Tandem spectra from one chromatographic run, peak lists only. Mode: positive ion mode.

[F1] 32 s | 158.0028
strong (>30%): 125.003 106.992 97.008
medium (5-30%): 78.998 111.969
weak (<5%): 158.003 129.979

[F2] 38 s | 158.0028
strong (>30%): 125.003 106.992 97.008
medium (5-30%): 78.998 111.969
weak (<5%): 158.003 130.008

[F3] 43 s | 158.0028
strong (>30%): 125.003 106.992 97.008
medium (5-30%): 78.998
weak (<5%): 111.969 158.003 130.008

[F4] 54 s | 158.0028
strong (>30%): 125.003 106.992 97.008
medium (5-30%): 78.998 98.097
weak (<5%): 111.969 98.061

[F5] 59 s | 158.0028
strong (>30%): 125.003 106.992 97.008
medium (5-30%): 78.998 111.969 98.097
weak (<5%): 98.060 130.008 112.076 148.018 140.144 158.003

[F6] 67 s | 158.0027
strong (>30%): 125.003 106.992 97.008
medium (5-30%): 78.998 111.969
weak (<5%): 98.097 98.060 102.092 158.003 140.071 129.979 116.071

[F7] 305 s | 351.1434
strong (>30%): 351.142
medium (5-30%): 333.172 333.139 217.123 315.159 173.096 287.129 119.086 245.116 187.112 227.107 305.139 319.120 229.123 157.101 107.086 161.096 185.096 163.076 241.122 203.107 227.143

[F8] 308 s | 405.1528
strong (>30%): 405.152
medium (5-30%): 346.119 387.182 387.142 223.087 175.112 341.139 95.086 213.128 144.080
weak (<5%): 345.136 109.064 225.129 388.128 394.845 209.132 131.085 121.102 323.164 281.154 147.081 161.098

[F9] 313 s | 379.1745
strong (>30%): 379.173
medium (5-30%): 315.158 361.164 361.128 343.154 119.086 315.123 241.122 283.132 213.127 109.102 189.091 255.137 333.170 105.070 199.112 273.150 191.107 145.102 107.086 333.133 97.065

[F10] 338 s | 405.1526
strong (>30%): 405.151
medium (5-30%): 387.180 373.126 341.175 343.190 359.148 345.171 105.070 267.138 369.170 373.168 95.050
weak (<5%): 286.107 387.139 361.160 229.124 133.102 123.081 149.096 314.869 271.134 171.118

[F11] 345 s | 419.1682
strong (>30%): 419.169
medium (5-30%): 401.157 373.164 355.156 159.117
weak (<5%): 157.101 309.149 137.060 189.091 119.086 313.177 313.144 267.137 327.160 161.096 231.100 133.101 121.065 375.181 304.164 163.077 81.070

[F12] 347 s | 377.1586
strong (>30%): 377.157
medium (5-30%): 359.149 341.138 331.154 225.128 157.101 359.187 95.049 111.081 119.086 313.144 191.107 209.133 95.086 243.138 185.097 345.137 271.133 341.176 253.123 215.106 163.075

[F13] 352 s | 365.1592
strong (>30%): 365.157
medium (5-30%): 347.147 347.184 319.154 287.129 329.174 213.127 259.132 241.123 109.065 171.117 301.144 217.122 187.112 119.086 231.138 305.139 269.155 329.137 159.117 333.134 173.096

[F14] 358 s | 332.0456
strong (>30%): 332.046 206.003
medium (5-30%): 204.999 175.992 174.989 204.041 206.034 172.973 173.977
weak (<5%): 242.015 291.120 291.157 314.141 215.002 203.987 314.180 205.033 203.036 140.034 247.134 161.977 179.026

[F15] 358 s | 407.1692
strong (>30%): 389.160 107.086 371.188 389.201 145.102 390.156 329.176 311.164 343.153 297.149 135.081 371.147 325.180 161.096 81.070 329.139 187.112 343.193 227.107 175.112 133.065 283.134

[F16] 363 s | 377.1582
strong (>30%): 377.157
medium (5-30%): 359.148 341.175 359.186 271.133 173.097 107.086 285.150 313.145 253.123 109.065 245.117 299.130 225.128 313.180 341.138 105.070 331.191 267.140 213.091 229.123 157.102

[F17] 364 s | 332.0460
strong (>30%): 332.046 206.003
medium (5-30%): 204.999 175.992 174.989 291.121 204.040 173.977 206.037
weak (<5%): 172.974 242.014 291.156 314.143 314.177 205.033 161.977 121.101 160.973 99.044 297.132 139.031 213.998

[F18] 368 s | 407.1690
strong (>30%): 407.163
medium (5-30%): 389.159 361.165 375.146 171.117 371.187 283.134 343.154 107.086 389.201 201.090 159.117 97.065 390.159 149.096 109.102 185.097 339.122 269.155 255.137 81.071 145.102

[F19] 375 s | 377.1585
strong (>30%): 377.157
medium (5-30%): 359.147 359.186 331.155 313.181 299.165 119.086 341.175 317.139 173.096 299.129 285.149 211.112 253.121 243.139 341.138 93.070 105.070 145.102 213.128 239.142 317.174

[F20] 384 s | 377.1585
strong (>30%): 377.157
medium (5-30%): 359.187 359.148 331.154 229.122 173.096 253.124 121.101 239.144 243.101 199.112 271.133 187.112 299.129 107.086 119.086 327.161 133.102 83.050 317.174 149.097 313.144

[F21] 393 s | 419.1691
strong (>30%): 401.196 355.191 387.144 149.096 357.168 373.203 401.154 95.086 123.081 355.153 173.097 109.101 121.065 357.208 83.050 309.185 257.116 327.160 119.085 189.091 331.154 175.112

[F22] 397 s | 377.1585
strong (>30%): 377.157
medium (5-30%): 359.186 359.148 331.154 317.139 345.134 313.144 299.128 171.117 299.164 271.134 341.175 313.180 107.086 119.086 145.101 331.190 285.149 177.091 133.101 191.108 121.101

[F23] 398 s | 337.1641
strong (>30%): 337.163 319.154
medium (5-30%): 259.134 217.122 291.158 273.148 161.096 159.117 231.138 245.154 319.191 301.145 241.122 175.112 145.101 119.086 245.118 213.127 189.091 93.071 171.116 305.136

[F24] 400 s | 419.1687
strong (>30%): 401.195 173.096 201.127 401.153 135.080 359.187 357.167 383.185 373.162 313.144 331.187 107.086 341.176 175.075 119.086 211.112 241.087 95.086 133.101 187.112 337.177 281.117

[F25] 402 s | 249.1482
strong (>30%): 249.147 231.138 203.143 189.127 185.132 189.091
medium (5-30%): 145.101 161.096 133.101 119.086 147.081 231.101 175.111 161.133 203.106 143.086 131.086 171.117 159.117 147.117 105.070 107.086

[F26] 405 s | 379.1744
strong (>30%): 379.172
medium (5-30%): 361.164 255.139 347.149 315.159 333.170 343.155 301.144 361.202 319.153 137.096 231.138 343.192 241.122 259.133 147.117 149.096 283.133 273.150 173.096 133.101 157.101

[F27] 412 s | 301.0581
strong (>30%): 162.970 204.981 259.002 178.036
medium (5-30%): 109.076 176.986 81.045 188.986 215.001 203.001
weak (<5%): 161.977 160.973 166.036 177.028

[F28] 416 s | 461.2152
strong (>30%): 107.086 173.133 151.076 121.102 135.080 81.070 95.086 177.092 87.958 187.110 443.209 93.070 199.114

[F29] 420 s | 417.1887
strong (>30%): 399.180 293.154 111.081 311.129 159.117 123.081 107.086 201.129 293.119 241.122 227.108 159.081 173.096 216.113 93.071 251.109 109.066 227.141 139.075 381.168 201.091 353.173

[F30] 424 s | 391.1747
strong (>30%): 149.023 391.173
medium (5-30%): 373.164 373.202 359.147 167.034 345.169 133.101 331.153 327.197 159.081 313.144 253.122 267.139 285.149 185.097 341.176 239.142 355.152 243.140
weak (<5%): 327.161 175.076

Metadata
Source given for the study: environmental samples
Instrument: Q Exactive
Preparation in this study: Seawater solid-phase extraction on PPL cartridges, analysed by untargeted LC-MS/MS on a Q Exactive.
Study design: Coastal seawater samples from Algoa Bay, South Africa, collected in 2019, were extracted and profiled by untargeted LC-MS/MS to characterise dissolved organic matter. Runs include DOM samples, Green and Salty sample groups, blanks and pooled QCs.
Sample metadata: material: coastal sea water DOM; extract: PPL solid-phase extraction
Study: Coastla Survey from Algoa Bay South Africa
